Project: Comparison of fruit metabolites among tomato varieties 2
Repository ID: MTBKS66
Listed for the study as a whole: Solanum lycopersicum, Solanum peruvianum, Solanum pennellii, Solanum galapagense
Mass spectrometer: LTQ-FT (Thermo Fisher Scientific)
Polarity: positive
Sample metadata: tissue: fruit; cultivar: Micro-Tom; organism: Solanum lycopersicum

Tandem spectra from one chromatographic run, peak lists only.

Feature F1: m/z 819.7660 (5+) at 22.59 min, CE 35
<pre>
996.0552 100;
982.3272 97;
991.5550 94;
793.5593 27;
987.2457 23;
967.5118 23;
787.8193 21;
796.9937 20;
953.4995 14;
963.0349 13;
1270.9774 13;
992.2561 10;
789.9510 8;
737.5331 6;
977.9006 6;
959.0423 5;
983.6035 5;
996.9543 4;
949.0974 4;
968.3764 4;
1237.4313 4;
984.5786 4;
1272.8517 4;
1277.8195 3;
963.8325 3;
975.3793 3;
956.6638 3;
942.6397 3
</pre>

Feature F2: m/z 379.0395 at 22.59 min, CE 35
<pre>
310.9576 100;
309.9597 32
</pre>

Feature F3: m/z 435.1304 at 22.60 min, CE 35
<pre>
273.1154 100;
417.0124 7;
296.0201 3;
354.1541 2;
208.0227 2
</pre>

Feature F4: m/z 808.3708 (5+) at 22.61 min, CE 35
<pre>
981.8462 100;
977.5603 35;
953.6452 17;
957.0521 12;
785.7571 11;
984.8057 10;
949.2643 8;
973.0215 7;
1237.1084 7;
780.0173 6;
782.2465 6;
1231.6044 5;
970.4682 5;
1271.1646 5;
948.3157 4;
974.9387 4;
778.6795 4;
944.2466 3;
928.2490 3;
1251.9125 3;
1274.3220 3;
973.9944 3;
925.1074 3;
1230.5206 3;
946.6809 3;
969.0124 2;
1264.4904 2;
776.4744 2
</pre>

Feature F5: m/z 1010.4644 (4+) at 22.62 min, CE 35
<pre>
1308.4821 100;
981.6761 34;
977.3284 25;
1302.8492 23;
1271.1830 23;
974.8188 10;
972.8840 9;
1309.2731 8;
1265.1655 7;
1275.3716 7;
970.4011 7;
1264.1874 7;
1270.3988 5;
1237.2500 5;
1269.3086 5;
948.7408 5;
1224.6807 5;
1290.8136 4;
982.6011 4;
1276.0022 4;
1230.2209 3;
1258.4608 3;
1221.1887 3;
1194.8477 3;
955.0579 3;
1232.9790 3;
1131.1582 3;
1231.1819 3
</pre>

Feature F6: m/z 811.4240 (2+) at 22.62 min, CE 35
<pre>
736.8074 100;
680.3345 70;
737.4656 37;
666.4429 21;
1165.5444 19;
723.0528 16;
788.3295 15;
793.6404 13;
1222.5315 10;
788.9855 10;
1066.5095 8;
1164.5651 7;
1166.4536 7;
1065.5359 5;
681.2707 5;
995.3823 4;
728.5625 4;
802.1093 4;
727.8408 3;
1067.4904 3;
1223.5447 3;
1221.4711 3;
994.4064 3;
671.8884 3;
308.2109 3;
722.4072 2
</pre>

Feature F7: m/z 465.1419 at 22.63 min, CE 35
<pre>
303.1387 100;
447.0951 2
</pre>

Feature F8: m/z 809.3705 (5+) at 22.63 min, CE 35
<pre>
982.0475 100;
977.7380 37;
953.5641 16;
973.2787 13;
785.6900 10;
780.2241 9;
957.5783 8;
1237.2949 8;
984.9211 7;
782.1236 7;
949.8523 5;
977.1140 5;
949.0016 5;
786.3506 4;
925.3675 4;
782.8176 3;
975.3664 3;
981.2383 3;
968.6924 3;
778.9100 3;
945.2343 3;
1264.9790 2;
1271.1061 2;
896.7188 2;
970.9849 2;
954.5689 2;
956.9370 2
</pre>

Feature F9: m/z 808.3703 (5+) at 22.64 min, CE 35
<pre>
981.8354 100;
977.4406 32;
953.4830 19;
785.5875 14;
984.7831 10;
972.8548 9;
973.5056 8;
782.1599 8;
780.0110 8;
948.7366 8;
949.5835 7;
1237.2350 7;
974.7156 6;
778.7486 5;
956.9466 5;
921.0712 5;
928.4920 4;
944.7739 4;
970.6905 3;
1270.9430 3;
983.3360 3;
776.3515 3;
968.3384 3;
1264.9337 3;
1273.9982 2;
1199.8297 2;
759.7518 2;
1230.4727 2
</pre>

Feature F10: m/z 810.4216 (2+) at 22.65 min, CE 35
<pre>
736.5534 100;
680.1357 57;
788.0860 17;
1164.4768 16;
665.9551 14;
722.6066 12;
737.3749 11;
1165.4829 10;
793.2288 8;
1065.3833 7;
1221.4856 5;
801.6840 5;
1222.5388 5;
727.9195 4;
1066.4795 4;
994.4771 4;
793.8637 3;
308.1686 3;
788.9926 3;
1166.5868 2;
728.5765 2
</pre>

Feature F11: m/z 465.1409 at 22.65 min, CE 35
<pre>
303.0835 100
</pre>

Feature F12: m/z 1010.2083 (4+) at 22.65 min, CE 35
<pre>
1308.5443 100;
981.7692 72;
1309.1975 45;
977.7307 33;
1270.6284 24;
1303.1208 24;
1271.4266 23;
973.1483 15;
1302.3749 13;
974.8367 10;
1259.2163 9;
1264.4446 9;
1237.1853 8;
977.0378 8;
1231.3452 7;
1265.2205 7;
954.0375 7;
1275.7881 5;
1312.4730 5;
970.3171 5;
948.6729 4;
1274.8606 4;
944.8718 4;
968.9752 4;
1246.4658 4;
1253.3361 3;
1233.1216 3;
1261.8729 3
</pre>

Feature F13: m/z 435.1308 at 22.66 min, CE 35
<pre>
273.2007 100;
417.2747 13;
413.7452 8;
278.3395 7;
296.2846 6;
173.1647 5;
339.2933 5;
314.1184 5;
381.1870 4;
325.0590 4;
315.2325 4;
375.1642 3;
399.7345 3;
277.0585 3;
321.9637 3;
393.0163 3;
388.4719 3;
403.2258 2;
389.1902 2;
349.1416 2
</pre>

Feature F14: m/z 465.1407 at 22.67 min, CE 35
<pre>
303.1348 100
</pre>

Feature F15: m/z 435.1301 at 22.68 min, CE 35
<pre>
273.1906 100;
417.0640 23;
399.1270 6;
278.3486 6;
156.1703 5;
296.3458 5;
381.1006 5;
315.3038 3;
277.1091 3;
339.0493 3;
353.7362 3;
363.9183 3;
255.1505 3;
212.8960 3;
335.0949 2;
173.0957 2;
359.2688 2;
226.9772 2
</pre>

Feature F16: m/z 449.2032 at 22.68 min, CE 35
<pre>
431.3668 100;
184.2384 76;
404.0744 67;
368.0099 53;
195.2224 36;
388.2150 34;
372.1901 28;
329.1557 28;
387.1786 28;
363.4055 27;
269.2053 25;
406.3605 23;
399.8713 23;
375.7202 21;
250.1180 20;
213.0629 20;
382.2174 17;
229.0181 15;
425.0315 15;
284.2467 14;
251.0202 14;
330.0991 13;
163.1925 13;
385.4356 12;
421.3119 11;
252.0638 7;
413.3369 5;
146.9750 5
</pre>

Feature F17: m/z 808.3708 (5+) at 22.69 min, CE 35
<pre>
981.8934 100;
977.3955 26;
956.9213 12;
953.7402 12;
785.8166 11;
973.1214 10;
782.1783 9;
978.1713 8;
1237.2975 8;
780.0478 8;
974.9521 6;
948.7893 6;
949.4634 5;
970.7476 5;
1264.4296 5;
928.3387 4;
984.5305 4;
957.5789 4;
981.0158 3;
973.8528 3;
985.2600 3;
1270.7737 3;
983.0515 3;
778.5905 3;
952.3937 3;
944.4865 3;
925.2750 2;
921.3410 2
</pre>

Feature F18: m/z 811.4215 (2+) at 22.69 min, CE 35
<pre>
736.9263 100;
680.3663 53;
1165.5048 13;
788.3440 12;
722.7985 10;
793.5352 8;
666.3654 7;
1164.5691 7;
789.0806 6;
1066.4701 6;
728.1161 5;
1222.4773 5;
1065.5248 5;
1166.5337 4;
667.0328 4;
802.0413 4;
665.7426 3;
995.4141 3;
723.5552 3;
994.4705 3;
737.9493 3;
681.3730 3;
1221.5261 2;
1223.5417 2;
308.2723 2
</pre>

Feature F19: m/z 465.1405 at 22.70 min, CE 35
<pre>
303.1379 100;
447.0182 3
</pre>

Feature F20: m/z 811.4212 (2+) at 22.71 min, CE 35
<pre>
736.7398 100;
680.2268 52;
737.5168 42;
788.5045 22;
666.4009 19;
1165.5070 18;
681.0206 15;
722.9925 14;
793.5901 9;
1066.4891 7;
1222.5328 7;
1164.4747 7;
1166.5789 7;
727.8787 5;
1065.4180 4;
994.3489 4;
801.7508 4;
1223.6155 3;
1221.5033 3;
308.1678 3;
995.4628 3;
794.5708 3;
728.5578 3;
1067.4988 2;
802.5142 2
</pre>

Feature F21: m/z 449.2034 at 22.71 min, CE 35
<pre>
287.2604 100;
431.1703 41;
439.5078 38;
184.1277 33;
302.8892 29;
404.0660 28;
367.8657 27;
413.1540 25;
330.2730 24;
421.4142 21;
405.3477 20;
426.1127 19;
363.2164 15;
399.6549 15;
388.1731 14;
308.0273 11;
417.3088 11;
306.0385 10;
400.8116 9;
245.2814 9;
323.3914 9;
370.9768 9;
399.0219 8;
304.9515 8;
407.0710 7;
301.8513 6;
410.3490 6;
149.1750 5
</pre>

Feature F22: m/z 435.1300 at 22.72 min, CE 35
<pre>
273.1553 100;
417.0849 26;
344.7435 11;
399.2632 8;
425.7588 8;
155.0854 6;
426.4613 5;
363.3411 5;
278.3348 4;
389.0726 4;
368.9845 4;
295.1847 3;
381.1815 3;
403.2864 3;
339.2468 3;
315.1852 3;
354.4126 3;
285.1691 2;
260.2838 2;
390.1316 2;
353.4006 2;
173.0798 2
</pre>

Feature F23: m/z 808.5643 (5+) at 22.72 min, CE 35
<pre>
981.7949 100;
977.3215 34;
953.4644 29;
785.5576 19;
972.9995 8;
957.0234 8;
780.3901 8;
782.3264 7;
948.5396 7;
1271.3036 7;
949.3369 7;
978.1113 6;
925.2018 6;
982.7476 5;
974.5772 4;
984.6306 4;
896.7798 3;
1230.8516 3;
942.3140 3;
1237.4513 3;
952.2305 3;
778.5500 3;
1259.3038 3;
781.6695 3;
1138.9023 3;
973.6157 3;
791.3965 2;
779.7435 2
</pre>

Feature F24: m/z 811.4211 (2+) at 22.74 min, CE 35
<pre>
737.0482 100;
680.2790 48;
1165.5591 18;
736.4315 15;
788.2856 15;
722.9602 14;
680.8956 13;
1164.6581 12;
666.2933 11;
788.9171 8;
793.3211 8;
1222.5963 8;
794.0499 7;
1066.5059 7;
737.9455 6;
802.0862 5;
1166.4650 5;
727.8448 5;
995.3544 4;
1221.6355 4;
681.5409 4;
308.1578 4;
666.9863 4;
728.4859 3;
723.8737 3;
1065.4343 3;
555.1629 3
</pre>

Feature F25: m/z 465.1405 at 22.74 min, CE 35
<pre>
303.0621 100;
446.9720 6;
429.1185 2
</pre>

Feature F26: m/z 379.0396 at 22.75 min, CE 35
<pre>
310.9814 100;
309.9760 33
</pre>

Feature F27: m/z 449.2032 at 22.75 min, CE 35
<pre>
287.1640 100;
431.4553 24;
303.1305 15;
440.1026 14;
313.1323 10;
324.8419 10;
366.3433 9;
413.2599 8;
436.8501 8;
367.2635 8;
275.1951 7;
325.7779 7;
421.7854 6;
263.7139 6;
333.8090 6;
372.2257 6;
345.3636 5;
140.8323 5;
374.0839 5;
305.2245 4;
421.1705 4;
362.2485 4;
408.0934 4;
180.0019 4;
395.8354 3;
291.1055 3;
369.1127 3;
391.2368 3
</pre>

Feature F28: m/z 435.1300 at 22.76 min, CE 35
<pre>
273.2151 100;
417.1214 30;
389.2289 17;
425.8173 16;
259.0925 13;
277.1665 10;
425.0428 10;
399.1327 9;
404.8042 9;
381.1640 7;
154.9015 4;
393.1624 4;
403.4213 4;
372.1931 4;
354.4084 4;
257.1400 3;
347.3328 3;
303.2910 3;
339.3473 3;
374.4420 3;
397.0493 3;
365.2724 3;
306.9821 3;
278.2553 3;
201.2428 3;
348.9000 3;
173.2161 3;
219.2404 3
</pre>

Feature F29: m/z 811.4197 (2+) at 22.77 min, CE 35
<pre>
736.8124 100;
680.4871 53;
737.4904 37;
788.5032 23;
666.4210 18;
1165.5164 18;
722.8649 14;
679.7700 10;
1166.4470 10;
1066.4888 9;
1222.4675 9;
728.2753 9;
1164.5575 8;
794.0300 7;
1065.5635 5;
793.2522 5;
681.3864 4;
801.8843 4;
723.5865 4;
994.4456 3;
1221.5615 3;
1223.4675 3;
995.3845 3;
308.1703 3
</pre>

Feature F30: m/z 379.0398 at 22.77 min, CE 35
<pre>
310.9678 100;
309.9746 31
</pre>

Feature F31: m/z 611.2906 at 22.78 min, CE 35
<pre>
450.2250 100;
399.2886 85;
398.3433 77;
449.2820 77;
397.2719 40;
579.4029 40;
448.3039 18;
195.1338 15;
438.2924 15;
367.2330 14;
370.2451 12;
303.0837 12;
578.7106 11;
369.2126 10;
366.2329 10;
196.1553 9;
437.2266 8;
436.3513 7;
368.1993 6;
593.1235 6;
365.2285 6;
236.0079 5;
594.2383 5;
197.1391 5;
465.1614 3;
237.1306 3;
405.0525 3;
435.4703 3
</pre>

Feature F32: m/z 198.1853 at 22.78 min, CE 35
<pre>
83.1062 100;
97.0933 95;
121.0887 63;
107.1407 51;
81.0664 51;
95.1074 47;
100.0313 45;
93.1015 42;
180.1102 32;
79.0336 27;
152.1108 25;
125.1024 22;
135.1235 20;
86.1012 20;
70.9988 19;
156.1827 15;
163.2027 15;
109.0904 10;
105.0824 5;
91.0637 4;
170.0125 4;
119.0043 3;
98.1072 2
</pre>

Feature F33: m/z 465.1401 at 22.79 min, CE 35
<pre>
303.0917 100;
447.1079 14;
383.9788 5
</pre>

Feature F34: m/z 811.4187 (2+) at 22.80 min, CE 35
<pre>
736.7559 100;
680.2835 57;
737.4974 38;
788.5599 28;
1165.5081 23;
723.1683 15;
681.0754 14;
666.5528 13;
793.6897 11;
1222.5365 9;
1164.4817 8;
1166.5533 7;
1066.4867 7;
665.8720 6;
995.4669 6;
728.0334 5;
802.2254 4;
722.4725 4;
994.3284 4;
1065.4080 4;
1223.4634 3;
789.4171 3;
1067.5878 3;
1221.5200 2;
794.6028 2;
764.5284 2
</pre>

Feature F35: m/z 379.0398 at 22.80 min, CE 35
<pre>
310.9772 100;
309.9826 32
</pre>

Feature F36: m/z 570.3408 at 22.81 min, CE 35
<pre>
184.1426 100;
552.3630 96;
452.2044 89;
541.5638 69;
534.2018 53;
561.5526 14;
434.2536 12;
516.3625 9;
539.5138 5;
483.1539 4;
542.5784 3;
491.7617 3;
506.2728 2;
505.4511 2
</pre>

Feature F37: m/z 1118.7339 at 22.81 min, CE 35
<pre>
956.1322 100;
1083.1577 92;
690.6000 48;
1027.4641 42;
1083.8942 37;
851.1393 27;
957.8843 21;
852.2399 20;
1100.0841 19;
744.1423 14;
580.9178 12;
794.1600 10;
1085.8422 10;
953.1490 7;
1058.3000 6;
709.9335 5;
688.5385 4
</pre>

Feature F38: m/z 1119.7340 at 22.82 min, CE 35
<pre>
1079.7015 100;
1058.2117 85;
1050.2075 77;
1082.5300 76;
1075.5184 73;
1086.8252 70;
1099.8350 60;
1090.5010 55;
978.3384 54;
1050.8264 50;
1101.4395 48;
962.5109 48;
801.9133 45;
846.7383 42;
1073.1279 41;
972.2063 40;
617.5279 36;
1029.3088 35;
1071.8287 30;
1076.9824 30;
987.6342 25;
949.6328 22;
795.1333 21;
808.3093 20;
536.2048 20;
552.5050 19;
1074.3422 18;
764.4181 16
</pre>

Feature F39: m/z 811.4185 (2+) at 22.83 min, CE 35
<pre>
736.8145 100;
680.4993 54;
788.4951 23;
737.5284 21;
1165.5371 19;
722.8051 12;
666.5752 12;
679.8270 11;
793.6132 11;
728.0634 8;
1066.4299 8;
1222.5366 8;
723.4848 7;
1164.4338 7;
1166.6305 6;
665.9354 6;
1065.3351 5;
802.0314 5;
995.4330 4;
308.2344 3;
1067.5254 3;
1221.4275 3;
794.5383 3;
671.4740 3;
994.3784 3;
728.9680 2
</pre>

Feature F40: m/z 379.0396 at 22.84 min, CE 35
<pre>
310.9623 100;
310.0440 39
</pre>

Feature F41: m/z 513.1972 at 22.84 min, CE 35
<pre>
247.1697 100;
264.9526 49;
476.9604 35;
494.5646 34;
229.2262 23;
496.4811 14;
452.8713 13;
469.3876 13;
201.1662 12;
330.1422 11;
495.3268 10;
351.0689 7;
476.2438 6;
426.3384 6;
432.1097 6;
333.2191 5;
184.1189 5;
391.1270 5;
503.7228 5;
364.2576 4;
378.8246 4;
445.7618 4;
430.6942 4;
227.0928 4;
436.4561 4;
418.0073 4;
423.4120 4;
209.1984 3
</pre>

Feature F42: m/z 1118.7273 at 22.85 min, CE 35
<pre>
1100.0259 100;
1027.9016 94;
971.4730 74;
956.3132 66;
1086.3660 53;
998.4114 47;
856.4825 35;
897.2372 34;
413.2836 33;
1090.3295 32;
867.4818 24;
420.3403 21;
1082.4000 21;
827.3931 20;
664.3698 19;
613.9933 18;
852.3815 18;
794.3690 17;
796.0790 14;
524.6287 10;
1055.7804 10;
590.2755 8
</pre>

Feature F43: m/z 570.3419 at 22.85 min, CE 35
<pre>
541.5338 100;
552.3000 74;
184.0987 74;
452.3261 58;
534.2470 36;
412.3320 16;
561.5453 15;
434.3182 8;
505.9514 8;
492.1050 7;
516.2702 6;
539.5510 6;
483.0134 5;
408.1628 4;
448.9254 3;
472.3554 3;
440.1612 3;
559.1056 2
</pre>

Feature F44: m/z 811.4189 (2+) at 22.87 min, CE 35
<pre>
736.7739 100;
680.2153 39;
737.4933 31;
788.5147 19;
1165.4780 18;
681.0234 15;
722.9322 14;
666.1915 11;
1164.4832 8;
1222.5131 8;
1066.4418 8;
793.9860 7;
1166.4626 6;
802.1421 5;
793.2425 4;
728.5626 4;
1065.5110 3;
667.0159 3;
995.5427 3;
1067.5143 3;
994.3804 2;
727.7723 2
</pre>

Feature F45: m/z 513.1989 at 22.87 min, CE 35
<pre>
247.0862 100;
264.9056 48;
476.8400 46;
494.3630 30;
229.2381 29;
495.1724 26;
187.2366 14;
431.8708 13;
469.3538 9;
472.4078 8;
503.7613 8;
452.1178 6;
423.2203 5;
172.9798 5;
213.1324 5;
491.2458 5;
400.2606 4;
351.3481 4;
458.8235 4;
463.1449 4;
486.3132 4;
447.0677 3;
315.3450 3;
454.2437 3;
183.2247 3;
398.1318 3;
468.2811 3;
203.0771 3
</pre>

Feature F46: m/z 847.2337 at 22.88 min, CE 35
<pre>
303.1155 100;
685.1207 58;
700.9560 44;
538.9740 26;
465.2182 26;
829.2447 18;
683.0425 17;
447.1726 15;
652.9197 13;
666.7486 11;
315.1862 10;
449.2650 9;
575.3655 9;
716.0931 8;
369.1888 7;
383.1102 7;
803.3383 7;
610.8917 7;
270.0531 7;
772.4469 6;
815.2916 6;
725.1951 6;
667.3683 6;
555.1978 5;
437.1691 5;
726.7293 5;
413.1236 5;
557.1069 4
</pre>

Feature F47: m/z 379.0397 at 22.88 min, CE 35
<pre>
311.0070 100;
310.0097 29
</pre>

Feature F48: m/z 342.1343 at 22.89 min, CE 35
<pre>
222.0641 100;
325.1019 50;
205.2022 15;
324.3943 9;
204.1736 4;
147.1091 3;
283.0745 3
</pre>

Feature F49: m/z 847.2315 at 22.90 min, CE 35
<pre>
303.1428 100;
685.0493 41;
701.0834 36;
539.0496 27;
465.0613 21;
667.2363 13;
449.1437 12;
489.1885 12;
683.1230 11;
345.1214 11;
829.1071 11;
581.1934 8;
578.4252 6;
381.0457 6;
815.3001 6;
411.2367 6;
702.1821 5;
631.0891 4;
611.2138 4;
828.3231 4;
709.0403 4;
829.9185 4;
700.2961 4;
369.2836 4;
473.0496 4;
315.1348 4;
347.3661 3;
757.9052 3
</pre>

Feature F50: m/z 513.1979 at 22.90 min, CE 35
<pre>
247.1112 100;
264.9904 43;
494.5488 35;
476.9675 31;
187.1691 12;
229.1949 12;
495.3867 10;
458.8539 6;
452.1426 5;
467.0649 5;
201.1393 5;
469.0601 4;
431.9926 4;
468.2622 4;
190.9889 3;
491.2161 3;
422.1974 3;
213.0912 3;
351.2209 3;
396.0105 3;
379.9526 2;
211.1087 2;
333.1295 2;
457.9554 2;
159.1329 2;
439.3472 2;
457.2564 2
</pre>

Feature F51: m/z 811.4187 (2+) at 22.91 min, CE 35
<pre>
736.8038 100;
680.5610 57;
737.4543 36;
679.9013 24;
788.5185 23;
1165.5154 20;
666.2243 16;
723.0390 15;
1164.5817 13;
793.6109 10;
1222.5072 9;
1066.4135 8;
666.8604 6;
1166.5481 6;
727.7711 6;
1065.4283 5;
802.1178 5;
1221.5745 4;
995.4717 4;
728.4734 4;
787.8714 3;
1067.3494 3;
1223.5363 3;
671.5114 2;
308.1674 2;
794.4329 2;
456.3371 2;
781.2523 2
</pre>
